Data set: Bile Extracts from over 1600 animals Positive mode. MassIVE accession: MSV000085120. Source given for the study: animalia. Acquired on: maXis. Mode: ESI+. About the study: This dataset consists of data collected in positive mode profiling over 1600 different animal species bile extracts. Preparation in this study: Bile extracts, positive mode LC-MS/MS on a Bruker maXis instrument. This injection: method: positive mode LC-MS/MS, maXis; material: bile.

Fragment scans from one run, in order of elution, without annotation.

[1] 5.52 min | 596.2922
> mz:184.0699 int:57
> mz:519.2537 int:73
> mz:537.2591 int:71
> mz:555.2676 int:438
> mz:556.2755 int:166
> mz:557.2685 int:72
> mz:573.1890 int:117
> mz:573.2751 int:1000
> mz:574.2805 int:385
> mz:575.2801 int:148
> mz:591.2860 int:140
> mz:592.2787 int:77
> mz:594.3210 int:71
> mz:596.2961 int:90

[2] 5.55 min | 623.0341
> mz:289.9427 int:58
> mz:331.9488 int:131
> mz:351.9542 int:63
> mz:393.9677 int:178
> mz:413.9743 int:125
> mz:415.9710 int:141
> mz:455.9785 int:170
> mz:457.9852 int:58
> mz:475.9971 int:231
> mz:477.9911 int:459
> mz:540.0049 int:892
> mz:541.0110 int:120
> mz:558.0153 int:310
> mz:623.0294 int:1000

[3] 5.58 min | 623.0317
> mz:287.9496 int:77
> mz:289.9380 int:109
> mz:331.9531 int:113
> mz:351.9605 int:118
> mz:393.9732 int:245
> mz:413.9803 int:168
> mz:415.9681 int:135
> mz:455.9878 int:223
> mz:475.9971 int:225
> mz:477.9908 int:355
> mz:540.0065 int:1000
> mz:541.0090 int:151
> mz:558.0142 int:349
> mz:623.0296 int:938

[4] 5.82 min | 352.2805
> mz:130.9867 int:56
> mz:145.1045 int:79
> mz:184.0740 int:64
> mz:204.1492 int:51
> mz:229.9238 int:50
> mz:249.1434 int:49
> mz:249.2287 int:59
> mz:253.1880 int:48
> mz:292.2328 int:49
> mz:309.2306 int:48
> mz:350.2636 int:809
> mz:352.2786 int:1000

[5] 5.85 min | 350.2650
> mz:107.0961 int:42
> mz:119.0858 int:33
> mz:122.0794 int:35
> mz:147.1015 int:31
> mz:151.1062 int:38
> mz:157.1042 int:33
> mz:184.0697 int:45
> mz:304.1075 int:32
> mz:318.2171 int:36
> mz:350.2633 int:1000

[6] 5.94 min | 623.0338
> mz:331.9526 int:160
> mz:353.9521 int:83
> mz:361.2687 int:191
> mz:393.9680 int:267
> mz:413.9681 int:144
> mz:415.9689 int:159
> mz:455.9893 int:219
> mz:475.9969 int:247
> mz:477.9859 int:378
> mz:540.0054 int:1000
> mz:541.0034 int:145
> mz:557.2767 int:109
> mz:558.0209 int:355
> mz:623.0300 int:981

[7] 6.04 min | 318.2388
> mz:107.0848 int:61
> mz:148.9850 int:55
> mz:184.0707 int:99
> mz:187.1195 int:57
> mz:199.1120 int:54
> mz:318.2352 int:1000

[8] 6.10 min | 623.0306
> mz:289.9409 int:88
> mz:322.2694 int:657
> mz:323.2711 int:132
> mz:331.9535 int:136
> mz:393.9706 int:214
> mz:413.9735 int:105
> mz:415.9745 int:196
> mz:455.9836 int:241
> mz:475.9944 int:251
> mz:477.9886 int:365
> mz:540.0079 int:1000
> mz:541.0129 int:156
> mz:558.0151 int:311
> mz:623.0312 int:973

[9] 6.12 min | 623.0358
> mz:322.2695 int:298
> mz:323.2784 int:138
> mz:331.9507 int:156
> mz:393.9700 int:187
> mz:413.9787 int:193
> mz:415.9709 int:159
> mz:455.9868 int:201
> mz:457.9770 int:99
> mz:475.9929 int:239
> mz:477.9879 int:363
> mz:540.0076 int:1000
> mz:541.0132 int:128
> mz:558.0173 int:446
> mz:623.0309 int:976

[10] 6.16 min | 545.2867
> mz:104.1048 int:203
> mz:120.9623 int:137
> mz:142.9382 int:1000
> mz:146.9759 int:163
> mz:148.0015 int:113
> mz:184.0715 int:669
> mz:339.2914 int:240
> mz:340.2947 int:94
> mz:459.2535 int:92
> mz:485.2002 int:85
> mz:485.2610 int:329
> mz:486.2702 int:134
> mz:543.3412 int:96
> mz:545.2877 int:701

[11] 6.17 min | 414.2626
> mz:109.1023 int:47
> mz:130.0947 int:40
> mz:136.1439 int:28
> mz:184.0746 int:35
> mz:193.1331 int:29
> mz:226.0868 int:35
> mz:262.2206 int:33
> mz:303.2545 int:31
> mz:304.1703 int:39
> mz:304.2611 int:1000
> mz:305.2633 int:250
> mz:306.2450 int:33
> mz:334.2619 int:113
> mz:414.2580 int:154

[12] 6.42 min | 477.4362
> mz:107.0888 int:21
> mz:163.1482 int:25
> mz:245.2185 int:31
> mz:250.2126 int:1000
> mz:251.1761 int:24
> mz:251.2192 int:185
> mz:381.3139 int:117
> mz:382.3272 int:25
> mz:475.3368 int:21

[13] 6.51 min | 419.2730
> mz:109.1034 int:54
> mz:157.1019 int:46
> mz:161.1341 int:48
> mz:201.1566 int:49
> mz:243.1767 int:62
> mz:253.1852 int:62
> mz:255.1801 int:61
> mz:293.1424 int:49
> mz:295.1398 int:47
> mz:302.2430 int:57
> mz:321.1472 int:50
> mz:321.1784 int:48
> mz:364.3105 int:49
> mz:419.2727 int:1000

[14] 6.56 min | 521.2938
> mz:104.1064 int:158
> mz:125.0027 int:32
> mz:142.9337 int:36
> mz:148.0023 int:149
> mz:148.0832 int:31
> mz:161.0928 int:31
> mz:184.0710 int:1000
> mz:215.1754 int:34
> mz:278.1309 int:36
> mz:339.2029 int:35
> mz:339.2633 int:33
> mz:486.2462 int:42
> mz:518.3633 int:104
> mz:521.2997 int:68

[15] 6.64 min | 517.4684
> mz:135.1168 int:26
> mz:147.1178 int:26
> mz:184.0768 int:35
> mz:242.2530 int:54
> mz:264.1803 int:37
> mz:264.2267 int:158
> mz:265.2311 int:38
> mz:276.1755 int:58
> mz:276.2274 int:1000
> mz:277.1781 int:40
> mz:277.2331 int:242
> mz:278.2344 int:28
> mz:459.2317 int:30
> mz:480.2658 int:30

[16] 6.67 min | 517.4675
> mz:135.1150 int:33
> mz:184.0687 int:41
> mz:185.1353 int:33
> mz:201.1641 int:32
> mz:242.2498 int:69
> mz:256.2153 int:28
> mz:264.2262 int:245
> mz:265.2291 int:52
> mz:276.1008 int:52
> mz:276.2272 int:1000
> mz:277.2263 int:227
> mz:309.2069 int:35
> mz:337.2489 int:29
> mz:480.2692 int:46

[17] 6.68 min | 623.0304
> mz:289.9385 int:81
> mz:331.9476 int:122
> mz:351.9589 int:130
> mz:393.9680 int:257
> mz:413.9767 int:155
> mz:415.9657 int:195
> mz:455.9853 int:231
> mz:457.9816 int:95
> mz:475.9917 int:195
> mz:477.9879 int:311
> mz:540.0062 int:1000
> mz:541.0130 int:116
> mz:558.0139 int:320
> mz:623.0290 int:880

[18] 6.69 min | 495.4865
> mz:119.0880 int:52
> mz:163.1491 int:49
> mz:183.1313 int:50
> mz:184.0715 int:332
> mz:237.2231 int:55
> mz:241.0702 int:114
> mz:242.2445 int:1000
> mz:243.1323 int:58
> mz:243.2185 int:63
> mz:243.2520 int:177
> mz:254.0760 int:54
> mz:254.2470 int:129
> mz:279.1518 int:61
> mz:433.2112 int:55

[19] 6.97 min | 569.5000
> mz:97.0942 int:27
> mz:142.9378 int:31
> mz:158.9620 int:31
> mz:256.2621 int:38
> mz:290.2435 int:141
> mz:291.2078 int:39
> mz:291.2384 int:36
> mz:300.2229 int:45
> mz:301.1371 int:61
> mz:302.1833 int:56
> mz:302.2454 int:1000
> mz:303.2525 int:149
> mz:304.2668 int:29
> mz:567.3962 int:29

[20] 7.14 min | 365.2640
> mz:124.9998 int:103
> mz:133.1046 int:48
> mz:156.1487 int:49
> mz:184.0742 int:160
> mz:209.2025 int:59
> mz:264.2683 int:178
> mz:265.2780 int:71
> mz:333.2409 int:53
> mz:338.2339 int:69
> mz:363.2169 int:60
> mz:365.2631 int:1000

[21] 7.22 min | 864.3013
> mz:301.2518 int:523
> mz:301.7518 int:177
> mz:304.2594 int:529
> mz:305.2634 int:64
> mz:321.7588 int:63
> mz:369.3521 int:292
> mz:370.3549 int:78
> mz:441.8882 int:1000
> mz:442.3873 int:689
> mz:442.8878 int:210
> mz:443.3999 int:53
> mz:462.4042 int:108
> mz:582.5283 int:79
> mz:583.0172 int:70

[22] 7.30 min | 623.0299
> mz:331.9513 int:103
> mz:353.9524 int:87
> mz:393.9398 int:92
> mz:393.9734 int:105
> mz:413.9771 int:110
> mz:415.9699 int:151
> mz:455.9810 int:201
> mz:475.9967 int:272
> mz:477.9854 int:382
> mz:539.9114 int:84
> mz:540.0063 int:1000
> mz:541.0135 int:178
> mz:558.0093 int:260
> mz:623.0379 int:962

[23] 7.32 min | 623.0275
> mz:331.9506 int:132
> mz:351.9631 int:105
> mz:353.9552 int:118
> mz:393.9703 int:276
> mz:413.9702 int:175
> mz:415.9675 int:150
> mz:455.9873 int:336
> mz:457.9801 int:101
> mz:475.9963 int:197
> mz:477.9898 int:422
> mz:540.0056 int:1000
> mz:541.0120 int:100
> mz:558.0128 int:276
> mz:623.0281 int:996

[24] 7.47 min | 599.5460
> mz:135.1103 int:32
> mz:184.0728 int:35
> mz:301.1482 int:49
> mz:301.2118 int:137
> mz:302.2158 int:39
> mz:302.2490 int:53
> mz:304.2607 int:1000
> mz:305.2663 int:173
> mz:306.2556 int:31
> mz:315.2419 int:34
> mz:318.2745 int:707
> mz:319.2799 int:378
> mz:355.1922 int:34
> mz:482.3567 int:33

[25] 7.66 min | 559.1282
> mz:184.0750 int:23
> mz:216.9287 int:17
> mz:223.0684 int:38
> mz:225.0427 int:30
> mz:225.0663 int:19
> mz:277.1472 int:21
> mz:277.1686 int:19
> mz:278.2361 int:19
> mz:286.9882 int:27
> mz:299.0544 int:36
> mz:301.0538 int:56
> mz:355.0676 int:23
> mz:357.0623 int:56
> mz:559.1317 int:1000

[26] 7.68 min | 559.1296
> mz:184.0686 int:50
> mz:191.0699 int:50
> mz:191.1055 int:38
> mz:200.8589 int:41
> mz:206.8912 int:37
> mz:223.0654 int:77
> mz:225.0440 int:59
> mz:276.2292 int:59
> mz:301.0578 int:37
> mz:305.2329 int:62
> mz:343.1174 int:47
> mz:557.3851 int:68
> mz:557.4277 int:37
> mz:559.1245 int:1000

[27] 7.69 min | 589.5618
> mz:241.0787 int:25
> mz:261.0991 int:26
> mz:269.2863 int:24
> mz:280.3029 int:27
> mz:281.1357 int:26
> mz:304.2612 int:587
> mz:305.2603 int:137
> mz:306.2739 int:1000
> mz:307.2731 int:151
> mz:309.2245 int:25
> mz:527.3167 int:25
> mz:587.4355 int:40

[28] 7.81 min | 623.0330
> mz:269.9324 int:107
> mz:331.9483 int:183
> mz:351.9481 int:119
> mz:353.9560 int:120
> mz:393.9662 int:262
> mz:413.9773 int:209
> mz:415.9721 int:222
> mz:455.9855 int:271
> mz:475.9942 int:211
> mz:477.9890 int:405
> mz:540.0073 int:1000
> mz:541.0115 int:165
> mz:558.0141 int:456
> mz:623.0316 int:858

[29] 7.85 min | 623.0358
> mz:204.9745 int:120
> mz:331.9360 int:111
> mz:351.9438 int:99
> mz:393.9717 int:203
> mz:413.9798 int:236
> mz:415.9677 int:150
> mz:455.9872 int:171
> mz:457.9921 int:114
> mz:475.9919 int:196
> mz:477.9821 int:375
> mz:540.0030 int:1000
> mz:541.0064 int:152
> mz:558.0152 int:222
> mz:623.0326 int:765

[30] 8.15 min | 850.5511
> mz:146.9799 int:1000
> mz:184.0766 int:99
> mz:244.9747 int:79
> mz:577.4652 int:99
> mz:577.5246 int:120
> mz:599.5032 int:288
> mz:600.4930 int:120
> mz:600.5178 int:164
> mz:723.4929 int:377
> mz:724.4949 int:210
> mz:782.5680 int:570
> mz:783.4857 int:200
> mz:783.5665 int:299
> mz:784.5754 int:113
